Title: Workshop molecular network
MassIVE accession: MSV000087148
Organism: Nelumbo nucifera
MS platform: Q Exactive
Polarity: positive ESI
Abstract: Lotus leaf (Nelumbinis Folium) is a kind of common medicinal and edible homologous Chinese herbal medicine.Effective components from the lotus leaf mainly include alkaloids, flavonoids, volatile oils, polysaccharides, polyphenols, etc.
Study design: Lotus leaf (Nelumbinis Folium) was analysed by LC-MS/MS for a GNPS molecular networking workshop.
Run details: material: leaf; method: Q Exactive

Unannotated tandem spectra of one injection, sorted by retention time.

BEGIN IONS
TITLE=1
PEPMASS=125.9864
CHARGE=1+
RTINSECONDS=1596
56.9654 3
60.9583 16
72.0096 15
81.0147 53
83.0132 10
84.9601 100
90.0200 20
92.0186 4
102.9705 7
109.1014 3
124.0393 4
END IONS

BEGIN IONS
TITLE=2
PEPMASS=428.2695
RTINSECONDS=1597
212.1176 89
219.1736 100
428.2683 13
END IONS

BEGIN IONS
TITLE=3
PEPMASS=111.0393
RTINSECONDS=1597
69.0705 8
71.0610 12
72.9375 5
77.9992 20
87.0044 100
88.0046 69
89.0020 30
96.0096 11
97.0098 28
98.0076 14
100.0113 10
END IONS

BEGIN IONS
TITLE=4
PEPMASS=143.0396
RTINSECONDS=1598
56.9654 11
70.0131 35
79.0183 100
88.0235 34
118.9673 3
120.0235 14
121.9661 7
122.0191 3
END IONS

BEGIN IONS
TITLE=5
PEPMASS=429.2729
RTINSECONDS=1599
212.1177 85
213.1210 6
219.1738 100
220.1773 8
END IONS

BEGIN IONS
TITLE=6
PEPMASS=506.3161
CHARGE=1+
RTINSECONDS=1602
195.0916 5
212.1178 4
219.1739 100
220.1773 16
288.1488 49
289.1520 10
END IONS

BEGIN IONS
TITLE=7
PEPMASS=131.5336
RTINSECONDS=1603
57.0706 3
77.9992 5
78.9994 6
87.0044 30
88.0046 100
89.0023 43
97.0098 37
98.0075 16
100.0137 4
111.0203 3
113.9637 13
115.9641 24
116.9719 4
117.9596 11
END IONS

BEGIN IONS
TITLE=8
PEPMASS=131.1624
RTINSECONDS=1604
57.0705 4
77.9992 7
78.9994 6
87.0044 34
88.0046 100
89.0023 42
96.0097 3
97.0098 39
98.0075 16
100.0137 4
111.0202 4
113.9637 13
115.9641 27
116.9720 5
117.9596 9
131.1623 13
END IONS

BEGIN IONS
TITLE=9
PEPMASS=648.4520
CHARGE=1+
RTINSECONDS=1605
212.1178 18
219.1739 100
220.1773 15
430.2842 6
END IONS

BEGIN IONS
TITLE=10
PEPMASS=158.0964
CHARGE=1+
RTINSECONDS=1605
55.9351 3
56.9655 8
74.9380 28
75.9359 4
76.9334 13
92.9484 5
97.9916 4
106.9921 5
115.9641 100
116.9613 9
117.9595 55
125.0025 4
128.9507 5
133.9746 15
134.9721 4
135.9698 9
158.0961 57
END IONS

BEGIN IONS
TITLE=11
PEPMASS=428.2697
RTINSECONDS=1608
212.1176 88
219.1736 100
428.2684 12
END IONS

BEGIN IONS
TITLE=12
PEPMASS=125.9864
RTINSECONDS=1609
60.9583 19
72.0096 16
81.0147 56
81.0703 4
83.0133 11
84.9601 100
90.0199 21
102.9705 7
124.0394 4
END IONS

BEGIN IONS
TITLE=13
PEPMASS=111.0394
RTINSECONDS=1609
56.9654 3
67.0546 3
69.0705 9
71.0610 14
72.9376 4
77.9992 23
78.9993 4
83.0857 3
87.0044 100
88.0046 79
89.0021 39
96.0097 9
97.0098 32
98.0075 12
100.0113 11
END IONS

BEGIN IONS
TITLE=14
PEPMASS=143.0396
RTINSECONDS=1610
56.9654 12
70.0131 35
79.0183 100
88.0235 35
118.9673 3
120.0235 12
121.9661 7
END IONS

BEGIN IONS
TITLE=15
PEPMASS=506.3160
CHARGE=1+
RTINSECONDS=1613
195.0914 6
212.1180 6
219.1739 100
220.1773 16
288.1489 47
289.1527 9
END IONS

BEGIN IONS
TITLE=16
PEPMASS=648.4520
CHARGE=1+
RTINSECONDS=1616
212.1177 19
219.1737 100
220.1771 15
430.2843 6
END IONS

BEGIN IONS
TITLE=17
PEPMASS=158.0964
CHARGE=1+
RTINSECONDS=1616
55.9351 3
56.9655 9
74.9380 28
75.9358 4
76.9334 12
92.9484 5
97.9916 4
106.9921 4
115.9641 100
116.9613 8
117.9595 57
125.0024 5
128.9507 5
133.9744 15
134.9720 4
135.9698 8
158.0961 60
END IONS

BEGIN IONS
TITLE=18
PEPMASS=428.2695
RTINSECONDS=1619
212.1175 87
219.1735 100
428.2682 10
END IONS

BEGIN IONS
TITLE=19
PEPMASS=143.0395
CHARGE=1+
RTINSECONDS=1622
56.9654 10
70.0131 37
79.0183 100
88.0235 34
120.0235 9
121.9661 5
END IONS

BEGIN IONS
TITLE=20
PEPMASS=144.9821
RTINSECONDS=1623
56.9654 13
62.9296 5
70.0131 30
73.0289 5
79.0183 100
81.0147 6
84.9600 3
88.0235 37
103.9557 4
120.0235 11
121.9661 33
122.0191 23
123.9641 5
END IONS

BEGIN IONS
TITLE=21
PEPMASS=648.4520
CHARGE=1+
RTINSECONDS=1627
212.1178 20
219.1738 100
220.1772 17
430.2844 8
END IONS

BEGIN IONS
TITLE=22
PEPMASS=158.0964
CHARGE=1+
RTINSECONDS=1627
55.9351 3
56.9654 8
72.0449 3
74.9380 27
75.9359 4
76.9334 13
92.9484 4
97.9916 4
106.9921 5
115.9641 100
116.9613 9
117.9595 57
125.0023 4
128.9507 4
133.9744 15
134.9720 4
135.9698 8
158.0961 58
END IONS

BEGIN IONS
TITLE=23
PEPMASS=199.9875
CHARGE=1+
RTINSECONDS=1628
57.0705 11
114.9562 14
116.1434 100
117.1464 12
117.9595 21
119.9571 10
128.9505 15
END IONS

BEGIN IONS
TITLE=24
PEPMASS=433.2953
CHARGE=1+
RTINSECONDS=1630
212.1176 59
213.1209 58
214.1244 8
219.1737 79
220.1770 100
221.1802 19
431.2871 7
END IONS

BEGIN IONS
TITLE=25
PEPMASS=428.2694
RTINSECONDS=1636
212.1175 89
219.1734 100
428.2682 10
END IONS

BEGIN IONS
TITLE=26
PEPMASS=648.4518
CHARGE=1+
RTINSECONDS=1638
212.1178 18
219.1738 100
220.1771 15
430.2845 8
END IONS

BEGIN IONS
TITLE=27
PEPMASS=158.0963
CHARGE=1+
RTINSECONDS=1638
55.9350 3
56.9654 8
72.0449 3
74.9380 28
75.9358 3
76.9334 12
92.9484 5
97.9915 3
106.9920 3
115.9641 100
116.9613 9
117.9595 57
125.0024 4
128.9506 5
133.9744 16
134.9720 4
135.9698 10
158.0960 56
END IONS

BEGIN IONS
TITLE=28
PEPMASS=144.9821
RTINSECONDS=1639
56.9654 14
62.9296 5
70.0131 36
73.0289 4
79.0183 100
81.0147 7
86.0260 3
88.0235 33
103.9557 4
120.0235 10
121.9661 32
122.0191 21
123.9641 5
END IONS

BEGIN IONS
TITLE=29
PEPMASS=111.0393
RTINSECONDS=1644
55.0548 4
69.0705 8
71.0608 17
72.9374 4
77.9992 18
78.9992 6
79.0181 4
86.0067 3
87.0044 100
88.0046 81
89.0020 37
96.0094 9
97.0098 34
98.0075 13
100.0113 7
END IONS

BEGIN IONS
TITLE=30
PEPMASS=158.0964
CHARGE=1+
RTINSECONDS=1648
56.9655 7
74.9380 27
75.9358 4
76.9334 14
92.9484 5
94.9439 3
97.9915 3
106.9922 3
115.9641 100
116.9614 9
117.9595 56
125.0024 4
128.9505 4
133.9745 16
134.9721 3
135.9699 9
158.0961 60
END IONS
